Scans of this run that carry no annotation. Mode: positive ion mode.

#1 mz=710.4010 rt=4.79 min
strong at m/z 133.0861, 693.3937, 177.1109, 279.1481, 710.4014, 89.0624, 201.1230, 175.0968.
medium at m/z 421.7155, 134.0886, 117.0912, 572.1919, 103.0375, 667.2747, 411.2302, 694.3994, 251.1527, 659.7745, 89.0556, 693.4223, 339.1964, 512.2308, 207.0642, 341.2392, 133.0965, 594.2614, 207.1237, 207.1047.

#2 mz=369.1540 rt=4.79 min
strong at m/z 287.1094, 105.0346, 112.1087, 287.1503, 204.9874, 227.2157, 233.1869, 270.0871, 352.2632, 212.0832, 112.1193, 278.0830, 180.1485, 115.0382, 166.0945, 261.1363, 349.1988, 170.0767, 189.0934, 311.1428, 325.1657, 288.1345.
medium at m/z 228.1025, 252.0961, 265.1447, 190.0423, 269.1815, 142.1636.

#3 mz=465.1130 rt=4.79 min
strong at m/z 407.0985, 291.0839, 179.0370, 251.0891, 361.0965, 447.2314, 253.2324, 149.0268, 207.0658, 193.0530, 241.0710, 384.1382, 389.0838.
medium at m/z 266.1125, 260.0973, 280.1941, 328.1725, 157.0494, 101.0670, 317.1063, 407.0796, 433.0456, 215.0930, 312.1032, 295.0901, 353.1667, 361.0841, 456.6961.

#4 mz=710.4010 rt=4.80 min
strong at m/z 133.0852, 710.3994, 103.0368, 89.0583, 191.0964, 694.4023, 693.4073, 693.3832.
medium at m/z 177.1159, 459.0974, 141.0746, 235.1109, 265.1739, 424.1692, 674.8437, 147.0623, 279.1395, 327.2167, 485.2931, 455.2777, 628.1065, 443.0938, 83.0520, 417.1291, 675.4019, 377.1879, 353.2139, 647.3674.

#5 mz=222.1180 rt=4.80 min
strong at m/z 140.0712.
medium at m/z 122.0624, 112.0745, 122.0694, 80.0465, 96.0470, 121.0720, 96.0414, 222.1142, 97.0557, 119.0855, 177.1238, 98.0955, 80.0546, 83.0876, 111.0422, 113.0692, 77.0375, 150.0272, 159.1258, 123.0627, 70.0333, 98.0587, 167.0811, 97.0515, 125.9910, 121.0889, 122.0539.

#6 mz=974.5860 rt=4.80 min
strong at m/z 974.5751, 957.5530, 958.5482.
medium at m/z 133.0847, 239.1564, 287.1530, 177.1105, 243.1223, 137.0641.
weak at m/z 177.1291, 375.1988, 221.1460, 959.5496, 305.1618, 324.1216, 586.2399, 347.1895, 131.0801, 675.3787, 914.5187, 935.8961, 489.2564, 596.6381, 668.6957, 939.2580, 157.0937, 287.1700, 704.1265.

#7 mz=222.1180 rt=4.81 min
strong at m/z 140.0714.
medium at m/z 98.0964, 141.0738, 80.0499, 94.0643, 122.0621, 83.0891, 91.0580, 84.0898, 111.0454, 145.1006, 97.0505, 55.0574, 206.0908, 97.0567, 112.0765, 93.0705, 147.0129, 105.0693, 140.0500, 122.0525, 116.0557, 147.1036, 81.0707, 204.1054, 106.0675, 70.0707.
weak at m/z 120.0958.

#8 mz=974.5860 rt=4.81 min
strong at m/z 957.5486, 974.5730, 958.5463.
medium at m/z 958.5804, 133.0847, 243.1152.
weak at m/z 89.0625, 269.1431, 375.2072, 177.1094, 313.1588, 241.1098, 420.2313, 817.1317, 375.1913, 720.4263, 326.2910, 331.1779, 241.1203, 221.1413, 419.2260, 219.1235, 402.2290, 347.1765, 869.4933.

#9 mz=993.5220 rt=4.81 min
strong at m/z 993.5095.

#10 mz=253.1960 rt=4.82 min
strong at m/z 126.1278.
medium at m/z 100.1165, 171.0938, 83.0849.
weak at m/z 127.1315, 100.1076, 171.1548, 129.9873, 225.1402, 93.0672, 103.0616, 155.0319, 226.1375.

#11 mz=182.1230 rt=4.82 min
strong at m/z 100.0758, 97.9701, 83.0871.
medium at m/z 98.9861, 100.9528, 110.0564, 107.0138, 127.0503, 56.9443, 153.0734, 93.0361, 119.0128, 154.0668, 114.0408, 99.9668, 111.0850, 168.0925, 55.9451, 111.0083, 128.0692, 152.0578, 97.0288, 112.0784, 53.0423, 58.0676, 109.0291, 142.0520, 146.0210.

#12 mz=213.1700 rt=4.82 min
strong at m/z 186.0923, 170.0965, 127.0598, 168.0855, 156.0719.
medium at m/z 143.0694, 95.0817, 90.9084, 199.1362, 198.1284, 117.0780, 83.0483, 136.0483, 131.9661, 96.0918, 143.0802, 117.0667, 171.0892, 154.0634, 131.0869, 211.1326, 92.0568, 131.1309, 129.0773, 141.0707, 131.9303, 115.0545, 128.0638.

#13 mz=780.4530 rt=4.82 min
strong at m/z 763.4339, 133.0870, 764.4361, 780.4532.
medium at m/z 177.1123, 131.0700, 87.0490, 89.0589, 200.1067, 765.4789, 155.0780, 261.1427, 217.1048, 675.3661, 221.1322, 155.0685, 419.2291, 437.0938, 587.3321, 437.2433, 99.0448, 525.2910, 765.4417, 305.1686, 616.9371, 675.3895.
weak at m/z 631.3485, 615.1608.

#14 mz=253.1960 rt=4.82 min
strong at m/z 126.1286, 126.1355.
medium at m/z 100.1134, 171.0920, 83.0867, 100.1080, 100.1204, 171.1502, 127.1278.
weak at m/z 154.0514, 236.1757, 147.1260, 238.1478, 197.1138, 83.0929, 101.1174, 187.1458, 115.0066, 95.0854.

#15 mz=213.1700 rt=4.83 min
strong at m/z 170.0970, 186.0932, 168.0851, 170.1058.
medium at m/z 128.0632, 130.1297, 167.0808, 155.0844, 197.1241, 92.0496, 131.9667, 108.0467, 198.1246, 142.0737, 117.0692, 95.0841, 115.0567, 65.0359, 98.9677, 141.0801, 151.0571, 179.0876, 90.9824, 98.9620, 187.0957, 199.1423, 96.0935, 141.1130.

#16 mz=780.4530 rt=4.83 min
strong at m/z 763.4319, 780.4570, 764.4418.
medium at m/z 177.1121, 261.1382, 133.0919, 133.0849, 89.0598, 305.1668, 173.0813, 103.0434, 331.1771, 87.0437, 89.0663, 215.0927, 561.2661, 332.1967, 763.4788.
weak at m/z 155.0681, 199.0968, 265.1647, 217.1137, 157.0896, 477.0390, 612.6857, 422.0177, 309.2021, 463.2518.

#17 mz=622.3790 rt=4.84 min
strong at m/z 133.0875, 177.1101.
medium at m/z 89.0623, 503.3187, 177.1209, 605.3809, 221.1389, 207.0648, 88.0499, 191.1359, 605.2466, 134.0927, 519.2850, 323.2105, 114.1230, 199.0700, 611.2825, 287.0859, 494.4778, 587.3777, 399.2001, 577.8710, 358.2017, 233.1473.
weak at m/z 175.0977, 470.1919, 135.0460, 345.1246.

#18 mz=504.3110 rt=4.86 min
strong at m/z 133.0841, 89.0583, 177.1128, 207.0706, 187.1320, 143.1055.
medium at m/z 157.0699, 435.2411, 446.0315, 143.1145, 99.0804, 137.0645, 405.2867, 207.1229, 487.3227, 265.1116, 487.2325, 221.1390, 365.1757, 214.0863, 239.1539, 487.2687, 276.1543, 131.0773, 233.0684, 293.2120, 476.2499, 250.1836.

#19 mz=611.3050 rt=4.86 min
strong at m/z 305.2199, 305.2375.
medium at m/z 434.2310, 178.1355, 365.1927, 520.1432, 267.1437, 306.2244, 479.3355, 487.1967, 501.2537, 537.7214, 207.0606, 366.1976, 258.0399, 593.1854, 244.1566, 379.1494, 127.0715, 566.2116.

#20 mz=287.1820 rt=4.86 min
strong at m/z 205.1332, 123.0568.
medium at m/z 206.1359.
weak at m/z 108.0541, 205.1085, 134.1093, 98.0932, 270.1421, 106.0327, 204.1396.

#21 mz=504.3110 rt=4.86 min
strong at m/z 133.0862, 89.0614, 487.3021.
medium at m/z 99.0776, 187.1303, 265.1115, 407.2008, 177.1217, 81.0695, 207.0728, 487.3234, 135.0804, 143.1071, 296.1625, 370.0806, 342.9827, 279.1155, 180.0641, 188.1361, 317.2280, 288.1898, 390.0232, 486.2902, 87.0465, 284.1577, 157.0512, 207.0597, 247.0595.

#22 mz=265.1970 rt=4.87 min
strong at m/z 183.1501, 149.0236, 165.1409, 83.0618, 101.0752.
medium at m/z 101.0685, 184.1519, 166.1434.
weak at m/z 121.0272, 150.0289, 265.1933, 83.0834, 207.0734, 131.0853.

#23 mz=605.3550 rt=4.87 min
strong at m/z 133.0877, 177.1109, 89.0591.
medium at m/z 605.3596, 175.0969, 219.1259, 321.2166, 268.1089, 178.1312, 87.0458, 571.3393, 283.1870, 492.2334, 300.1501, 382.1706, 439.2622, 471.2122.
weak at m/z 379.1533, 372.1308, 503.3027, 265.1680, 371.2309, 589.2432, 409.2989, 486.1492, 183.0800, 139.0739, 363.1349.

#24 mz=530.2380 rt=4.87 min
strong at m/z 281.1037, 112.1113, 103.0391, 501.7633, 415.1509, 419.3271, 208.0693, 501.2641, 486.3722, 167.0957, 332.0764, 271.0775, 231.1272, 133.0803, 145.1049, 397.0739, 513.2358, 382.2257, 171.1237, 417.7899, 245.1307, 371.1845, 449.0935, 494.3295, 89.0564, 139.0828, 168.1070, 509.2005.

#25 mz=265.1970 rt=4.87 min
strong at m/z 183.1506, 165.1398, 149.0245, 101.0703.
medium at m/z 83.0650, 83.0596, 101.0774, 184.1516.
weak at m/z 150.0303, 207.0655, 184.1622, 138.0558, 166.1437, 121.0295.

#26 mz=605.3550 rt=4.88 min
strong at m/z 133.0865, 177.1154, 89.0630, 503.3137.
medium at m/z 89.0549, 175.1009, 307.1792, 157.0878, 418.8040, 131.0720, 571.3313, 309.1928, 127.0784, 367.2443, 251.0314, 588.2458, 235.0598, 253.1147, 485.2878, 588.2995, 343.1009, 87.0430, 207.0652, 300.1238, 587.2501, 378.0933, 490.0852, 196.0977.

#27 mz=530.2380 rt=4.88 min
strong at m/z 501.2529, 458.7490, 207.0679, 207.1324, 248.1532, 391.1432, 227.1586, 273.0969.
medium at m/z 348.2603, 133.0865, 235.1306, 500.7555, 512.2736, 320.2237, 107.0517, 145.0252, 192.1526, 248.0440, 195.1054, 246.1082, 262.1140, 308.2048, 359.1232, 361.1093, 183.0313, 450.2151, 278.0952, 432.1667.

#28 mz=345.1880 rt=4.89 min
strong at m/z 263.1397.
medium at m/z 315.0497, 163.0517, 264.1378, 164.0366, 264.1519, 245.1313.
weak at m/z 264.1656, 181.0564, 181.0661, 246.1484, 330.0688, 305.1537, 175.0801, 180.0707, 330.0868, 270.0522, 345.1834, 164.0442, 315.0672, 219.1221.

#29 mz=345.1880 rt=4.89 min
strong at m/z 263.1403.
medium at m/z 163.0504, 264.1442, 245.1288, 219.1533, 163.0593, 264.1198, 315.0525, 205.1008.
weak at m/z 263.0810, 315.0641, 145.0538, 263.1703, 316.0538, 265.0809, 181.0517, 160.0788, 246.1436, 264.1614, 300.1161, 286.1904, 182.0964, 247.1245, 116.0749, 161.0735, 211.1122, 285.2042, 229.1035.

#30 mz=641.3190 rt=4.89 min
strong at m/z 139.0829, 313.0648, 621.2098, 363.2099, 442.2516, 624.2582, 383.6771, 583.3349, 225.0602, 312.1341, 519.1722, 408.0755, 250.9088, 598.2234, 624.3322, 261.1451, 323.1011, 508.2547, 351.0949, 355.1269, 416.1542, 465.2113, 500.7654, 267.0215, 319.1757, 153.0316, 300.1933, 537.2628.

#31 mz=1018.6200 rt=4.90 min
strong at m/z 1018.6055, 1001.5715, 1002.5857.
medium at m/z 1001.6076.
weak at m/z 133.0863, 331.1726, 287.1544, 807.4719, 1003.5732, 419.2368, 631.3579, 357.1894, 331.1901, 287.1439, 245.1312, 415.2526, 265.1629, 506.1460, 1010.5079, 371.2329, 587.2946, 779.3207, 137.0597, 857.4335, 288.1575, 261.1376, 266.1726, 655.4727.

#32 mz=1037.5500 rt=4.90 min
strong at m/z 1037.5371.
weak at m/z 947.4923, 617.2934, 1020.4174, 835.8430, 547.2102, 816.2454.

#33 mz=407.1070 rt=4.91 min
strong at m/z 273.1525, 362.1965, 368.2640, 344.1576, 265.1117, 296.1515, 248.1380, 249.1338, 213.0345, 253.1186, 363.1674, 186.1259, 250.1738, 232.1616, 153.0904, 228.0499, 349.0945, 234.0803, 149.0262, 367.0541, 98.0985, 128.0653, 366.1902, 278.1357, 320.1178, 259.1218, 225.0655, 331.1591.

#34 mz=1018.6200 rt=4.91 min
strong at m/z 1018.6052, 1001.5759, 1002.5770.
medium at m/z 1002.6008, 177.1139.
weak at m/z 1003.5868, 243.1287, 500.7794, 609.2076, 968.7617, 221.1361, 763.4319, 133.0898, 331.1812, 287.1418, 89.0604, 124.0942, 419.2483, 1011.4594, 463.2350, 288.1517, 327.2098, 984.3768.

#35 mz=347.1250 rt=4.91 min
strong at m/z 248.1310, 307.1560, 133.1083, 265.1533, 266.1474, 220.1329.
medium at m/z 266.0818, 141.1192, 261.0482, 285.1537, 152.1064, 161.0665, 173.0956, 157.1024, 247.1512, 329.2020, 108.0865, 220.0679, 243.0631, 206.1121, 125.0271, 254.1323, 304.2046, 192.0987, 195.1100, 233.0940, 227.0668, 245.0880.

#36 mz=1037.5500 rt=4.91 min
strong at m/z 1037.5353.
weak at m/z 634.3270, 538.3174, 998.8397, 839.6789.

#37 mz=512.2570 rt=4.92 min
strong at m/z 133.0856, 512.2504, 455.2247, 437.2460, 393.2116, 265.1417, 213.1964, 155.1259, 210.1665, 109.0283, 217.1060, 350.2604, 242.1447, 127.0437, 477.2615, 227.1767, 129.0682, 265.1087, 89.0612, 353.1861.
medium at m/z 81.0365, 257.1269, 283.7207, 394.1747, 207.0648, 340.1700, 419.2492, 112.9936.

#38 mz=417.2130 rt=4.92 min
strong at m/z 335.1626, 149.0261.
medium at m/z 317.1449, 336.1691, 207.0632, 208.0693, 218.0417, 150.0244, 380.0565, 336.1556, 400.2463, 317.1638.
weak at m/z 379.0432, 181.0964, 336.1809, 140.0444, 229.0524, 218.0494, 191.0749, 384.2024, 204.9916, 311.1737, 247.1377, 235.0833, 116.1123, 228.1105, 88.0564, 290.0776.

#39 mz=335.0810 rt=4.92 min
strong at m/z 149.0284, 149.0201, 112.1136, 253.1582, 114.0887, 235.0867.
medium at m/z 293.1292, 171.0797, 103.0572, 317.2220, 275.1842, 218.0417, 253.1672, 150.1328, 154.9872, 236.1652, 121.0625, 173.1430, 290.1468, 154.0581, 207.0788, 219.0761, 210.0213, 98.0971, 213.1078, 175.1217, 253.1183, 318.2129.

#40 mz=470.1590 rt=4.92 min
strong at m/z 207.0632, 149.0230, 229.0889, 246.1153, 207.0720, 211.0781, 167.0832.
medium at m/z 435.7776, 167.0940, 114.0972, 165.0687, 173.0667, 174.0608, 371.0969, 100.1095, 246.0525, 273.0963, 208.0680, 304.1509, 189.0600, 201.0890, 426.2769, 343.2660, 271.1543, 268.7140, 246.1262, 244.0742, 129.0767.

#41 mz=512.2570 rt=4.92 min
strong at m/z 512.2501, 349.1842, 455.2306, 393.2098, 437.2363, 336.2057, 133.0881, 241.0865, 494.3230, 471.1264, 481.2708.
medium at m/z 140.0752, 494.2108, 259.1415, 217.1041, 305.1524, 381.2117, 430.2119, 184.1736, 252.1613, 199.0952, 364.2646, 280.2114, 363.1759, 393.2247, 217.0925, 99.0173, 218.1048.

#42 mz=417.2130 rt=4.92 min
strong at m/z 335.1587, 149.0222, 335.1745, 317.1504, 207.0643.
medium at m/z 208.0668, 157.0533, 218.1559, 336.1617, 216.1029, 213.0846, 384.2098, 255.0639, 256.0756, 208.0903, 218.0395, 336.1882, 336.1345, 318.0839, 151.0462, 231.0206, 371.1740, 209.0716, 318.1668, 318.0670, 204.9794, 237.0636, 379.0325.

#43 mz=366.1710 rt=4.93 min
strong at m/z 308.1531, 348.1842, 193.0121, 348.1967, 175.0026, 112.1143, 309.1630, 285.1318, 198.1649, 284.0929, 348.2611, 95.0837, 260.1476.
medium at m/z 331.1655, 149.0230, 245.1525, 349.1889, 238.1530, 223.1576, 238.1281, 248.1681, 348.2218, 233.1015, 121.0377, 183.1033, 205.1143, 219.0833, 285.1062.

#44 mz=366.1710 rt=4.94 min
strong at m/z 348.1844, 193.0083, 175.0056, 266.1335, 147.0911, 193.0181, 156.1468, 213.1265, 246.1847, 250.1845, 285.1697, 348.2437, 166.1283, 204.1658, 221.1155, 348.2659, 147.1194, 293.1318, 285.1403.
medium at m/z 146.0628, 276.1123, 303.2271, 113.1159, 125.0643, 191.1153, 309.1700, 149.0868, 194.0954.

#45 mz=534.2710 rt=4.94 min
strong at m/z 534.2737, 207.0640, 363.1560, 261.1391, 133.0893, 265.1125, 516.2386, 149.1060, 513.2502.
medium at m/z 339.0863, 265.1020, 476.1713, 498.2095, 502.2550, 147.1046, 435.2292, 216.1160, 349.1814, 385.1414, 307.2018, 149.0631, 373.1148, 385.2041, 506.1937, 190.0919, 207.0771, 337.2313, 155.0660.

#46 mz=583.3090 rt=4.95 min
strong at m/z 149.0244, 207.0652, 355.8876, 213.1725, 365.0409, 569.7183, 284.1483, 540.2880, 499.1378, 81.0383, 139.0735, 112.1163, 246.1919, 113.0614, 136.0762, 184.1350, 496.1052, 338.1813, 523.2662, 398.3281, 526.1968, 179.0728, 241.0374, 260.0881, 266.1213, 389.1453, 430.0987, 565.3560.

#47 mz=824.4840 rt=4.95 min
strong at m/z 807.4637, 824.4854, 808.4605.
medium at m/z 133.0870, 221.1415, 89.0587, 177.1078, 265.1646, 283.1762, 177.1180, 243.1197, 261.1379, 95.0548, 99.0433.
weak at m/z 155.0705, 589.1136, 331.1817, 437.2419, 173.0799, 175.1032, 587.3279, 239.1464, 421.1072, 613.3418, 615.2972, 625.2802, 525.2828, 309.1914.

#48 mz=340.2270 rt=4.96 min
strong at m/z 100.1133, 210.1510, 209.1637, 182.1572, 100.1215, 182.1483, 141.1158, 110.0609, 213.1783.
medium at m/z 200.0725, 224.0623, 209.1776, 165.1172, 213.1891, 309.2187, 226.1876, 111.0443, 155.1219, 179.0792, 192.0398, 183.0828, 326.2802, 117.1388, 169.0518, 201.0698, 172.1627, 209.0847, 198.0998.

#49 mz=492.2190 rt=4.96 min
strong at m/z 89.0632, 133.0918, 193.0518, 278.9954, 133.0835, 277.9930, 207.0682, 149.0264.
medium at m/z 278.0334, 177.1201, 386.1490, 141.0773, 177.1079, 379.1525, 219.9814, 114.0962, 293.1062, 306.0202, 492.2153, 220.9551, 212.0445, 395.0001, 265.1190, 377.9864, 451.6604, 320.0287, 284.1192, 387.1739.

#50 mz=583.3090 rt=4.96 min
strong at m/z 583.3062.
medium at m/z 326.3072, 207.0648, 258.1908, 265.1028, 125.0990, 277.1374, 371.2354, 486.2893, 229.1549, 361.0445, 412.1871, 387.0951, 411.0460, 507.1169, 378.1812, 157.0435, 452.8384, 351.0952, 120.0856, 510.8195, 174.1476, 417.1784, 302.1187, 303.1254, 531.6905, 338.2124, 344.1731.

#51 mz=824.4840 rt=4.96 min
strong at m/z 807.4697, 824.4765, 808.4632, 133.0884.
medium at m/z 807.4318, 421.1091, 177.1107, 89.0623, 796.2624, 676.4059, 455.0469, 111.0502, 437.2514, 283.1714, 134.0931, 427.1317, 397.2487, 219.1216, 155.0764, 115.0874, 589.4690, 543.3315, 199.1097, 261.1452, 810.0715, 131.0745, 203.1201, 303.1385.

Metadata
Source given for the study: cover crops
Study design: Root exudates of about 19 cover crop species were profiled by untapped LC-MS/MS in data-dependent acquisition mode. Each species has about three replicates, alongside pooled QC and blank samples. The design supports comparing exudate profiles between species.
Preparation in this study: Root exudates analyzed by UPLC coupled to Xevo G2-XS Q-TOF mass spectrometer in fast DDA mode.
Material: root exudate
Title: CoverCrop RootExudates LCMS/MS DDA
